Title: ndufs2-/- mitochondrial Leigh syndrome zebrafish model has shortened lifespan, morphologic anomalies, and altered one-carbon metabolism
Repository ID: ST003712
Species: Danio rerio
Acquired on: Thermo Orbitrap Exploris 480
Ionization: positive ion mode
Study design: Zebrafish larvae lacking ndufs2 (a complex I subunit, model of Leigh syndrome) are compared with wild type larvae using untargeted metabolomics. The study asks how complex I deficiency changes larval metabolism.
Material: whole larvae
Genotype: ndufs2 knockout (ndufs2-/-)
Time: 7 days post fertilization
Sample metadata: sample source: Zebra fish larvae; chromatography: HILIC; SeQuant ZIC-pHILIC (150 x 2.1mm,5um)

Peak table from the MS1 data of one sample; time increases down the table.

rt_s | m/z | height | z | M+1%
440 | 136.048 | 8.9e5 | - | -
440 | 245.108 | 5.4e5 | - | -
440 | 416.198 | 4.4e5 | - | -
440 | 307.110 | 3.5e5 | - | -
440 | 301.102 | 2.9e5 | - | -
442 | 204.072 | 5.8e5 | - | -
442 | 131.082 | 4.5e5 | - | -
443 | 245.118 | 1.3e6 | 1 | 22
443 | 285.129 | 1.2e6 | - | -
443 | 245.109 | 1.1e6 | - | -
443 | 376.183 | 7.9e5 | - | -
443 | 343.165 | 4.3e5 | - | -
443 | 233.167 | 4.3e5 | - | -
443 | 227.103 | 3.5e5 | - | -
443 | 245.107 | 3.4e5 | - | -
443 | 172.031 | 1.8e5 | - | -
444 | 249.156 | 5.2e5 | - | -
444 | 526.284 | 4.1e5 | - | -
444 | 824.383 | 3.1e5 | - | -
446 | 148.078 | 1.5e6 | - | -
446 | 191.103 | 7.9e5 | - | -
446 | 656.355 | 7.4e5 | - | -
446 | 861.342 | 5.4e5 | - | -
446 | 247.058 | 4.2e5 | - | -
446 | 88.087 | 3.9e5 | - | -
447 | 389.180 | 1.5e6 | - | -
447 | 241.130 | 6.2e5 | - | -
447 | 226.776 | 6.2e5 | - | -
449 | 191.133 | 4.8e5 | - | -
449 | 184.074 | 2.7e5 | - | -
449 | 230.096 | 2.5e5 | - | -
450 | 132.082 | 1.5e6 | - | -
450 | 368.064 | 5.6e5 | - | -
450 | 296.066 | 4.1e5 | - | -
450 | 513.126 | 3.0e5 | - | -
450 | 115.063 | 2.8e5 | - | -
452 | 276.192 | 7.8e5 | - | -
452 | 280.093 | 6.7e5 | - | -
452 | 105.104 | 4.9e5 | - | -
452 | 226.777 | 2.9e5 | - | -
452 | 172.120 | 1.6e5 | - | -
453 | 217.130 | 5.8e5 | - | -
453 | 272.125 | 5.6e5 | - | -
453 | 187.060 | 5.2e5 | - | -
453 | 405.210 | 5.1e5 | - | -
453 | 287.147 | 5.1e5 | - | -
453 | 214.130 | 4.9e5 | - | -
453 | 334.131 | 4.4e5 | - | -
453 | 1061.560 | 4.2e5 | - | -
453 | 121.063 | 3.9e5 | - | -
453 | 247.167 | 3.4e5 | - | -
453 | 112.087 | 1.4e5 | - | -
453 | 141.055 | 1.2e5 | - | -
455 | 202.034 | 5.1e5 | - | -
455 | 108.056 | 3.5e5 | - | -
455 | 185.960 | 3.3e5 | - | -
455 | 248.113 | 2.5e5 | - | -
455 | 316.157 | 2.3e5 | - | -
455 | 182.081 | 1.6e5 | - | -
456 | 116.107 | 1.2e6 | - | -
456 | 276.085 | 9.1e5 | - | -
456 | 111.055 | 4.4e5 | - | -
456 | 157.050 | 3.4e5 | - | -
456 | 95.060 | 3.0e5 | - | -
456 | 93.045 | 1.9e5 | - | -
456 | 222.098 | 1.4e5 | - | -
456 | 210.054 | 1.2e5 | - | -
457 | 206.066 | 7.1e5 | - | -
457 | 656.136 | 4.8e5 | - | -
457 | 539.023 | 4.1e5 | - | -
457 | 274.140 | 3.4e5 | - | -
457 | 882.166 | 2.8e5 | - | -
457 | 302.135 | 2.0e5 | - | -
457 | 492.081 | 1.5e5 | - | -
457 | 1062.563 | 1.0e5 | - | -
459 | 215.070 | 1.0e6 | - | -
459 | 531.122 | 8.5e5 | - | -
459 | 235.042 | 7.9e5 | - | -
459 | 245.081 | 6.1e5 | - | -
459 | 507.122 | 5.9e5 | - | -
459 | 247.096 | 5.0e5 | - | -
459 | 495.110 | 3.9e5 | - | -
459 | 499.122 | 3.9e5 | - | -
459 | 133.105 | 3.1e5 | - | -
459 | 781.151 | 3.1e5 | - | -
459 | 906.166 | 3.0e5 | - | -
459 | 757.151 | 2.1e5 | - | -
459 | 632.136 | 2.1e5 | - | -
459 | 414.008 | 1.8e5 | - | -
459 | 161.092 | 1.6e5 | - | -
459 | 273.019 | 1.5e5 | - | -
459 | 136.112 | 1.4e5 | - | -
459 | 204.135 | 1.4e5 | - | -
459 | 164.092 | 1.4e5 | - | -
460 | 376.052 | 1.6e6 | - | -
460 | 148.004 | 1.6e6 | - | -
460 | 176.092 | 1.5e6 | - | -
460 | 126.024 | 1.1e6 | - | -
460 | 747.155 | 1.1e6 | - | -
460 | 310.114 | 9.8e5 | - | -
